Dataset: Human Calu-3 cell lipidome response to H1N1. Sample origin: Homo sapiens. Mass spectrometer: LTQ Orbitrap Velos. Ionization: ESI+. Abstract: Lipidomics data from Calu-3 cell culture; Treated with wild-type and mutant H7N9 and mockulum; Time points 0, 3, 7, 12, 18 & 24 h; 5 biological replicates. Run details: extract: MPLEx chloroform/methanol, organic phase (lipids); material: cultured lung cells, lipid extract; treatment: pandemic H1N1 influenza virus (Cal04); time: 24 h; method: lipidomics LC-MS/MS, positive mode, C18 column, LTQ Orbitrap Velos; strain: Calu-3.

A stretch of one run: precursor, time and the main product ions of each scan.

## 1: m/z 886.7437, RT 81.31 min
strong (>30%): 183.990
medium (5-30%): 185.070 604.006 629.593 630.445 826.532 850.329 868.313 869.029 869.911

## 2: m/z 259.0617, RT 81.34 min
strong (>30%): 199.067 217.184 241.175
medium (5-30%): 157.047 163.055 177.146 202.177 203.192 240.204 242.138

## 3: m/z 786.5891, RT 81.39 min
strong (>30%): 184.015
medium (5-30%): 688.776 768.608 769.518
weak (<5%): 395.479 464.765 543.458 645.296 723.658 728.740

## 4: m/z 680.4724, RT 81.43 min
strong (>30%): 624.500 662.675 663.608
medium (5-30%): 620.211 622.100 623.741 644.292 652.796 659.338 661.725

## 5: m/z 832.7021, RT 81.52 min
strong (>30%): 183.999
medium (5-30%): 594.551 745.457 773.530 815.652
weak (<5%): 184.996 552.282 649.706 814.755 816.759

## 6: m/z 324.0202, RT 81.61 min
strong (>30%): 263.881 264.901 306.213
medium (5-30%): 305.265 307.169
weak (<5%): 162.039 279.163 280.126 282.218 288.112

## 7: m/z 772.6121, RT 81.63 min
strong (>30%): 183.997
medium (5-30%): 504.297 631.591 712.411 713.718 729.554 754.552
weak (<5%): 379.366 544.442 673.121

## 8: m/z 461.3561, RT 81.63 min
strong (>30%): 149.021 222.973
medium (5-30%): 95.084 109.100 137.999 179.024 223.974 224.975 459.183 461.358

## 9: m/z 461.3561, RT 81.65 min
strong (>30%): 155.158 289.233 303.180 401.272 403.177 443.424 444.433
medium (5-30%): 329.224 419.243 426.351

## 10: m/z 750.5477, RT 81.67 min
strong (>30%): 184.071
medium (5-30%): 185.074 186.075 387.284 398.989 399.990 400.991
weak (<5%): 124.998 316.899 361.270

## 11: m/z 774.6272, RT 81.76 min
strong (>30%): 184.006
medium (5-30%): 184.985 731.629 756.736
weak (<5%): 651.927 669.596 714.604 716.696 732.469 765.564

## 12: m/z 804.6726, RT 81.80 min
strong (>30%): 184.005
medium (5-30%): 591.525 621.703 663.512 761.460 786.696 787.794
weak (<5%): 745.639 746.856 762.139

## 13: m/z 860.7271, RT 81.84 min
strong (>30%): 183.986
medium (5-30%): 185.077 186.018 842.759 843.824
weak (<5%): 675.884 775.797 799.844 800.650 801.826

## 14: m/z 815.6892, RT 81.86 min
strong (>30%): 184.073 815.694
medium (5-30%): 559.248 573.572 755.847 771.951 797.664 798.867
weak (<5%): 750.561 784.878

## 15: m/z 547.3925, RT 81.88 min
strong (>30%): 305.088 435.201 530.404
medium (5-30%): 323.084 417.189 487.150 489.341 529.337
weak (<5%): 538.294 539.077

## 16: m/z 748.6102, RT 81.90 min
strong (>30%): 183.993
medium (5-30%): 184.995 364.241 607.602 730.155 730.842
weak (<5%): 385.236 563.637 705.582 731.710

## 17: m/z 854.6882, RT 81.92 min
strong (>30%): 795.656
medium (5-30%): 183.946 794.641 837.693
weak (<5%): 506.348 598.539 671.645 796.706 836.922

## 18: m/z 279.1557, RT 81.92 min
strong (>30%): 95.084 109.100 149.021 201.043 219.037 222.973
medium (5-30%): 121.099 205.971 206.972 207.971

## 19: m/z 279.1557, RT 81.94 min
strong (>30%): 167.108 204.983 219.132 261.201
medium (5-30%): 191.065 193.053 223.117 233.153 243.255 251.195

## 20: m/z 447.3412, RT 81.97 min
strong (>30%): 141.098 289.107 307.197
medium (5-30%): 85.110 99.103 369.302 387.131 389.263 429.375 430.202

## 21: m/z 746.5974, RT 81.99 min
strong (>30%): 184.040
medium (5-30%): 547.352 605.613 728.640 729.673
weak (<5%): 482.407 685.781 686.542 703.648 727.893

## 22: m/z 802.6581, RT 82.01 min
strong (>30%): 184.004
medium (5-30%): 759.496
weak (<5%): 185.123 520.383 544.610 546.586 742.636 744.367 784.459 785.804

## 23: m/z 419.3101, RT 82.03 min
strong (>30%): 149.021 360.834
medium (5-30%): 109.099 135.078 137.999 207.964 222.973 266.988 275.971 361.169

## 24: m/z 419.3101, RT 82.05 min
strong (>30%): 127.072 275.099 293.187 401.307
medium (5-30%): 149.011 289.235 359.193 361.099 402.272
weak (<5%): 383.370

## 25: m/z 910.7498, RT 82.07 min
strong (>30%): 184.058 627.610 825.626 850.526 851.673 852.736 892.416
medium (5-30%): 625.451 863.648 893.249

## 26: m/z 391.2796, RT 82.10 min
strong (>30%): 148.954 279.113
medium (5-30%): 113.037 166.993 261.105 373.329
weak (<5%): 331.062 374.177

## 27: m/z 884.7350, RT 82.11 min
strong (>30%): 183.987
medium (5-30%): 824.740 866.878
weak (<5%): 599.632 799.547 826.710 865.958

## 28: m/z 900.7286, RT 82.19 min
strong (>30%): 183.981 601.681 841.745 882.576 883.734
medium (5-30%): 492.433 603.608 621.661 782.703 840.622

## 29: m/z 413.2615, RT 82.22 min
strong (>30%): 301.087 395.248
medium (5-30%): 255.260 269.221 313.167 325.215 353.011 355.070 371.140 396.158

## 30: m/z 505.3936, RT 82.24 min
strong (>30%): 445.130 487.375
medium (5-30%): 428.303 429.176 446.269 447.399 463.294 475.104 488.271 496.704

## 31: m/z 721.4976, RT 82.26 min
strong (>30%): 184.006
medium (5-30%): 185.051 595.478 660.883 661.513 663.217 677.278 703.562 704.462
weak (<5%): 594.408

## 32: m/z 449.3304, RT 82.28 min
strong (>30%): 389.089 391.091 431.331
medium (5-30%): 141.122 179.084 291.226 309.310 405.657 407.247 432.478

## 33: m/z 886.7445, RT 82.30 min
strong (>30%): 184.029 868.873
medium (5-30%): 185.050 505.358 604.464 622.568 630.441 826.478 850.870 869.808

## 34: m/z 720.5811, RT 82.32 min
strong (>30%): 184.004
medium (5-30%): 579.515 660.286 702.001 702.644 703.591 720.584
weak (<5%): 580.369 635.227 662.640

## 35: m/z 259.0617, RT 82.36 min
strong (>30%): 199.113 241.207 242.171
medium (5-30%): 157.032 159.125 185.107 189.186 213.114 217.086 240.188

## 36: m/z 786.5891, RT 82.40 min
strong (>30%): 184.084
medium (5-30%): 602.696 726.646 727.575 728.693 768.591
weak (<5%): 502.563 504.384 661.353 769.612

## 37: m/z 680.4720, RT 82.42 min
strong (>30%): 620.453 662.526 663.492
medium (5-30%): 568.415 619.783 622.166 623.807 624.548 636.582 644.228

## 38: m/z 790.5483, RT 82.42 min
strong (>30%): 184.071
medium (5-30%): 128.105 185.074
weak (<5%): 124.998 133.084 186.076

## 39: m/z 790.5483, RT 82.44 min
strong (>30%): 184.081 591.505 605.758 649.546 731.737 747.650 772.703 773.602
medium (5-30%): 602.710 663.575

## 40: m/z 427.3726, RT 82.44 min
strong (>30%): 101.058 111.043 129.053
medium (5-30%): 95.084 147.062 185.114 203.124 300.951 312.918
weak (<5%): 109.100

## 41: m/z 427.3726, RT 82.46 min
strong (>30%): 269.171
medium (5-30%): 128.958 287.138 315.179 367.051 409.280 410.279
weak (<5%): 111.080 185.082 368.091

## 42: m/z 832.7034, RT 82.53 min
strong (>30%): 184.013
medium (5-30%): 184.974 745.575 815.131
weak (<5%): 614.725

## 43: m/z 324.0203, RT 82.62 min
strong (>30%): 263.915 264.898
medium (5-30%): 305.099 306.276 307.071
weak (<5%): 179.070 193.159 266.077 282.039

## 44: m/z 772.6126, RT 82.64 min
strong (>30%): 184.019
medium (5-30%): 631.445 712.624 713.643 729.567 754.596 755.774
weak (<5%): 508.392 581.369 752.022

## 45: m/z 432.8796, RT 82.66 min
strong (>30%): 320.908 322.897
medium (5-30%): 208.930 210.879 318.938 415.325
weak (<5%): 373.156 416.169

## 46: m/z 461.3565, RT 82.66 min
strong (>30%): 222.973
medium (5-30%): 95.084 109.100 137.998 149.021 161.998 179.024 205.967 223.974 224.975

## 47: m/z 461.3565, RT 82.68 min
strong (>30%): 289.244 303.203 401.208 403.280 443.299 452.108
medium (5-30%): 402.183 415.485 444.418 445.284

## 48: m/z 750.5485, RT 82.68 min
strong (>30%): 184.071
medium (5-30%): 185.074 186.074 387.283 398.989 399.991 400.991
weak (<5%): 316.897 361.269

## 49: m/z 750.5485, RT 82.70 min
strong (>30%): 184.004 364.191 387.333 390.288 690.264 691.888 707.608 732.626
medium (5-30%): 732.019 733.446

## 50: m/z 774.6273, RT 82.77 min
strong (>30%): 184.012
medium (5-30%): 731.368 756.670 757.567
weak (<5%): 186.140 536.612 633.640 651.509 716.693 730.242

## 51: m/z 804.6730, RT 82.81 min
strong (>30%): 184.003
medium (5-30%): 184.976 745.586 786.620
weak (<5%): 499.385 510.538 591.469 621.909 663.573 787.819

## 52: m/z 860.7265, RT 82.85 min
strong (>30%): 184.050 185.021 860.731
medium (5-30%): 185.973 504.356 775.534 800.537 801.680 842.780 843.666

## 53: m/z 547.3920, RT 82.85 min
strong (>30%): 305.134
medium (5-30%): 133.084 193.010 263.015
weak (<5%): 95.084 97.100 121.063 165.088 179.024 467.211

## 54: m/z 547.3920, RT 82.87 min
strong (>30%): 305.072 435.289 530.363
medium (5-30%): 323.157 487.412 489.085 529.417 538.554
weak (<5%): 417.397 531.152

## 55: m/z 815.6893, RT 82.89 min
strong (>30%): 184.005 797.672
medium (5-30%): 185.045 559.332 755.727 756.735 757.618 773.084 798.679 806.618

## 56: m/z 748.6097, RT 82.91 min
strong (>30%): 184.004
medium (5-30%): 185.072 364.303 385.251 563.566 607.691 705.634 730.581 731.738 748.613

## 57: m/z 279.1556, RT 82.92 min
strong (>30%): 95.084 149.022 201.044 205.970 206.971 207.972 219.053 222.973
medium (5-30%): 109.100 121.100

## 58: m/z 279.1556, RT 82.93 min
strong (>30%): 149.017 205.088 219.077 261.216
medium (5-30%): 136.941 167.003 235.217 237.164 251.285 262.180

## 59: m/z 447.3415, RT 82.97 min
strong (>30%): 149.021
medium (5-30%): 223.973
weak (<5%): 205.959 262.923 314.703 319.750 414.234

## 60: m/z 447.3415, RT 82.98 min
strong (>30%): 141.050 289.069 307.127
medium (5-30%): 99.090 387.193 388.984 429.301 430.299
weak (<5%): 148.989 287.832

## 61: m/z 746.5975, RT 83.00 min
strong (>30%): 183.972
medium (5-30%): 547.304 605.510 703.407 728.316 729.624
weak (<5%): 184.960 606.200 686.423

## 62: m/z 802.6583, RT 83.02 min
strong (>30%): 183.990
medium (5-30%): 759.592 785.746
weak (<5%): 185.003 573.485 685.786 742.496 744.807 756.264 784.381

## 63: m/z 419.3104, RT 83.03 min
strong (>30%): 149.021 360.835
medium (5-30%): 95.084 109.100 117.068 135.079 207.971 275.969 318.962 361.169

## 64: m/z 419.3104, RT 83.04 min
strong (>30%): 127.048 275.078 293.189 401.328
medium (5-30%): 71.088 85.119 149.016 359.121 360.256 402.307

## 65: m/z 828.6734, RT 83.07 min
strong (>30%): 184.007
medium (5-30%): 573.256 768.675 769.723 770.599 771.242 772.453 810.614 811.664
weak (<5%): 572.516

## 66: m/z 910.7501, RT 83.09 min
strong (>30%): 184.077 627.501 825.663 850.702 851.721 852.766 892.551 893.611
medium (5-30%): 599.624 628.458

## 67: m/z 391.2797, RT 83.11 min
strong (>30%): 148.996 279.173
medium (5-30%): 113.054 167.016 260.975 373.318
weak (<5%): 331.218 333.190 374.229

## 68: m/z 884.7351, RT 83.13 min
strong (>30%): 183.980
medium (5-30%): 824.792 867.583
weak (<5%): 602.484 616.491 627.642 823.961 825.801 849.095 866.004

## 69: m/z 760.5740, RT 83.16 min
strong (>30%): 183.968
medium (5-30%): 742.900
weak (<5%): 283.059 504.194 505.236 547.345 619.668 701.380 702.319 743.584

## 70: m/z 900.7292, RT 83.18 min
strong (>30%): 183.990 601.596 841.675 882.998 883.924
medium (5-30%): 603.648 621.517 715.667 840.728 865.778

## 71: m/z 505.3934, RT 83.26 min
strong (>30%): 487.369
medium (5-30%): 417.198 445.000 446.163 447.245 469.342 488.315 489.071 496.151 497.008

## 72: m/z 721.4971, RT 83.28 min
strong (>30%): 183.966 703.511
medium (5-30%): 184.976 658.434 661.386 663.276 698.942 702.856 704.527
weak (<5%): 580.514

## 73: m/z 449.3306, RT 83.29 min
strong (>30%): 389.241 391.156 431.317
medium (5-30%): 179.071 290.227 291.151 309.342 319.269 407.140 432.428

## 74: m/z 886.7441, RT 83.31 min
strong (>30%): 184.060
medium (5-30%): 185.046 186.029 601.355 630.521 826.742 828.020 868.254 868.915 869.960

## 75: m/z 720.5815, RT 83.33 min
strong (>30%): 184.036
medium (5-30%): 702.505 703.651
weak (<5%): 436.092 579.595 594.509 659.836 660.693 662.555 675.818

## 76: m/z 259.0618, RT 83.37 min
strong (>30%): 217.000 240.984 242.101
medium (5-30%): 156.962 159.126 175.084 185.027 199.082 213.252 231.222

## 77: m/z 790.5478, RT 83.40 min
strong (>30%): 184.070
medium (5-30%): 128.105 133.084 185.074
weak (<5%): 186.075 607.501 649.511 790.544

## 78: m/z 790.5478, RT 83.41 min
strong (>30%): 184.104 591.530 605.647 731.612 747.688 772.691
medium (5-30%): 649.671 663.596 749.388 773.697

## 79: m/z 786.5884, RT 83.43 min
strong (>30%): 184.031
medium (5-30%): 522.446 726.608 754.491 768.306 769.027 777.953
weak (<5%): 650.639 685.954 743.588

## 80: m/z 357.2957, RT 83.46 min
strong (>30%): 245.102 269.167 297.105 339.348 340.198
medium (5-30%): 113.100 115.097 133.050 227.211 348.726

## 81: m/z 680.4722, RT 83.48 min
strong (>30%): 662.516 663.498
medium (5-30%): 499.561 595.388 606.237 620.269 620.986 622.884 623.541 624.518

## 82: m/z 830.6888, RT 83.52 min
strong (>30%): 183.981
weak (<5%): 574.831 770.767 772.811 786.424 812.792

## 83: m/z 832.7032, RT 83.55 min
strong (>30%): 184.013
medium (5-30%): 185.032 773.871 814.799 815.672
weak (<5%): 186.097 649.770 686.789 745.635 813.777

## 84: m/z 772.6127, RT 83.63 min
strong (>30%): 183.990
medium (5-30%): 631.741 713.568 729.616 754.357 755.383
weak (<5%): 504.331 508.240 531.634 632.798

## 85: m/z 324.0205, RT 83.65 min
strong (>30%): 263.980 265.001
medium (5-30%): 305.251 306.267
weak (<5%): 197.025 239.053 266.085 268.228 279.191 307.119

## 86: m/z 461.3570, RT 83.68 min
strong (>30%): 149.021 222.973 223.975
medium (5-30%): 95.084 109.100 121.099 137.998 138.983 179.024 224.976

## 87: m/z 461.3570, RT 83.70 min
strong (>30%): 303.148 401.265 403.230 419.080 443.211 444.368
medium (5-30%): 289.140 307.178 402.324 404.190

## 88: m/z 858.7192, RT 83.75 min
strong (>30%): 184.013
weak (<5%): 185.010 594.515 841.822

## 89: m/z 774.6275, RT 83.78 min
strong (>30%): 184.072
medium (5-30%): 731.599 757.215
weak (<5%): 280.084 590.464 712.500 715.457 730.955 732.595 756.246

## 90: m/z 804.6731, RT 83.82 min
strong (>30%): 183.999
medium (5-30%): 185.082 663.493 745.560 768.745 786.606 787.454
weak (<5%): 605.676 638.272 761.653

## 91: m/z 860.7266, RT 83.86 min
strong (>30%): 184.002 184.990 842.674
medium (5-30%): 186.072 596.772 675.780 773.463 800.592 802.320 843.886

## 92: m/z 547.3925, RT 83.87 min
strong (>30%): 305.134
medium (5-30%): 133.084 193.010 263.014
weak (<5%): 109.100 121.063 165.088 179.025 291.229 292.231

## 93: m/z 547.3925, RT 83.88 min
strong (>30%): 305.126 435.251 529.706 530.438
medium (5-30%): 323.167 487.251 489.216 528.946
weak (<5%): 417.364 538.438

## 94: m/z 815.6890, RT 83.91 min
strong (>30%): 183.999 797.721
medium (5-30%): 551.465 559.645 667.623 673.756 680.420 755.366 757.410 798.778

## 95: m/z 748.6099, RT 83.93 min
strong (>30%): 183.988
medium (5-30%): 184.975 364.304 563.697 607.640 687.727 690.053 705.691 730.330 731.374

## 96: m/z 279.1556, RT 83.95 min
strong (>30%): 167.046 205.109 261.250
medium (5-30%): 148.984 219.029 221.074 223.115 235.145 243.168 262.161

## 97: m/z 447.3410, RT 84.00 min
strong (>30%): 141.065 289.075 429.289
medium (5-30%): 85.109 99.132 149.028 307.244 387.268 389.124 430.255

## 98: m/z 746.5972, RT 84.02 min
strong (>30%): 183.978 605.697
medium (5-30%): 547.352 728.739 729.599
weak (<5%): 686.470 687.995 703.731 711.603 727.837

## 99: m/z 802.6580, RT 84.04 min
strong (>30%): 184.026
medium (5-30%): 742.267 759.536 784.562
weak (<5%): 393.333 402.481 727.635 767.493 771.771 785.225

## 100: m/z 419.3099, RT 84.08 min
strong (>30%): 127.083 275.128 293.188 401.309
medium (5-30%): 148.981 359.162 361.281 402.239
weak (<5%): 85.116 363.198
